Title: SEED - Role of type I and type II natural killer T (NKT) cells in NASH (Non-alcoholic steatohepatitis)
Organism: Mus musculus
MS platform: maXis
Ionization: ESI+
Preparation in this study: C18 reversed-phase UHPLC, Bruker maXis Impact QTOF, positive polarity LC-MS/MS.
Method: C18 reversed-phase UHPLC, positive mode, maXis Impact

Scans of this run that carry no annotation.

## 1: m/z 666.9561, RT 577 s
646.429[335];525.521[371];524.503[479]
87.045[1000]

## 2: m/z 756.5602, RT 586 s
757.016[11];756.561[1000]

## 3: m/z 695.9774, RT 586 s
675.960[247];675.450[297];203.130[224]
200.124[209];87.044[1000]

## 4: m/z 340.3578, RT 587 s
340.359[1000];88.077[121]

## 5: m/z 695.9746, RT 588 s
552.534[474];401.299[223];262.252[542]
203.126[517];117.093[282];87.044[1000]

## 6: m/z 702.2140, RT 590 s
698.955[130];430.090[119];429.090[250]
372.105[104];371.102[339];360.026[108]
359.029[435];357.067[242];356.071[285]
355.071[1000];341.019[124];300.063[126]
299.062[474];297.082[99];285.011[264]
281.052[140];225.044[178];223.063[430]

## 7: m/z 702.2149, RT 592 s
698.950[113];429.089[199];371.102[279]
360.030[149];359.029[428];357.069[183]
356.072[357];355.071[1000];341.019[118]
300.061[140];299.062[467];297.082[118]
285.009[283];281.051[127];225.044[181]
224.064[101];223.063[524];73.047[105]

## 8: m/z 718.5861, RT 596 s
557.535[248];556.531[678];540.529[83]
539.522[473];538.520[1000];521.516[98]
520.514[182];318.299[95];302.302[51]
300.290[230];285.297[64];284.297[223]
282.279[126];272.263[56];266.283[96]
264.269[75];254.247[57];87.045[68]

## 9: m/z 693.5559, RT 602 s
691.921[28];691.464[62];690.985[33]
690.469[31];626.421[26];625.421[34]
554.543[109];553.540[502];552.535[1000]
535.529[26];534.522[64];326.303[101]

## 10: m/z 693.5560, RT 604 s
691.460[55];690.973[22];690.460[48]
626.428[21];625.413[23];554.540[75]
553.540[414];552.536[1000];550.516[26]
534.519[52];327.308[26];326.305[129]
266.290[26]

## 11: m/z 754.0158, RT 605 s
415.319[140];261.168[119];203.126[336]
200.120[119];117.094[122];87.045[1000]

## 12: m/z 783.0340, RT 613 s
625.419[207];261.170[153];203.132[247]
200.122[136];145.085[141];117.091[135]
87.045[1000]

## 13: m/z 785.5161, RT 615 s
785.515[1000];783.879[28];783.548[72]
783.191[34];783.030[27];763.016[24]
625.415[24];359.206[26];203.127[54]
200.123[25];117.090[26];88.047[35]
87.044[128]

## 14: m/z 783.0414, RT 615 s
763.013[113];261.172[124];203.127[269]
200.119[246];175.132[178];145.085[175]
117.090[202];88.046[162];87.045[1000]

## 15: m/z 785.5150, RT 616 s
785.516[1000];783.873[41];783.539[70]
783.189[46];782.200[31];762.520[35]
533.338[38];417.244[38];261.170[65]
255.154[32];203.128[87];200.121[31]
145.088[51];87.044[201]

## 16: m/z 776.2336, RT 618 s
445.122[92];430.093[88];429.088[228]
372.102[114];371.101[383];360.029[126]
359.031[333];357.068[220];356.070[369]
355.071[1000];341.020[99];300.062[118]
299.062[396];297.083[128];285.009[221]
281.051[120];225.045[130];223.064[360]

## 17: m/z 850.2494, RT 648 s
445.119[93];430.089[103];429.089[212]
372.102[130];371.101[398];360.027[81]
359.029[368];357.068[198];356.071[316]
355.070[1000];341.020[95];300.066[111]
299.062[310];297.082[100];285.009[177]
281.051[100];225.043[71];223.064[272]

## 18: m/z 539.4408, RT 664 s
539.441[1000];537.255[54];282.279[82]

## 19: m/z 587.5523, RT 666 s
587.549[1000];584.464[31];474.316[45]
348.261[28]

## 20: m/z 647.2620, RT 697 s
581.451[61];511.280[37];369.351[38]
327.224[47];232.908[339];226.953[33]
166.916[53];164.921[1000];142.938[313]

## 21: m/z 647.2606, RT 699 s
581.458[47];232.909[431];226.954[57]
164.921[1000];142.939[372]

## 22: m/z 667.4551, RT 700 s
667.456[1000];664.442[68];652.462[58]
608.468[76];447.295[62];313.193[56]
226.953[171];164.922[74];90.978[62]
87.045[126]

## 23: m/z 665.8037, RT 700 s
663.466[564];663.426[409];563.379[532]
325.213[564];226.955[1000];164.921[570]
117.090[495];87.045[919]

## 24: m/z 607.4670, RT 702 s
607.470[598];605.378[69];604.411[82]
328.233[231];327.227[1000];326.215[157]
325.211[857];283.266[34];164.921[104]
142.939[54];87.046[61]

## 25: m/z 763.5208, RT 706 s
567.481[44];102.075[45];101.072[1000]
100.111[35]

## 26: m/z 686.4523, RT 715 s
686.450[1000];683.446[57];619.458[41]
525.354[40];429.282[50];226.949[68]
158.964[67];117.091[60];115.076[42]
90.976[38];87.044[130]

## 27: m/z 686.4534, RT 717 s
686.451[1000];671.124[59];670.799[46]
226.953[45];200.122[51];87.044[83]
81.034[37]
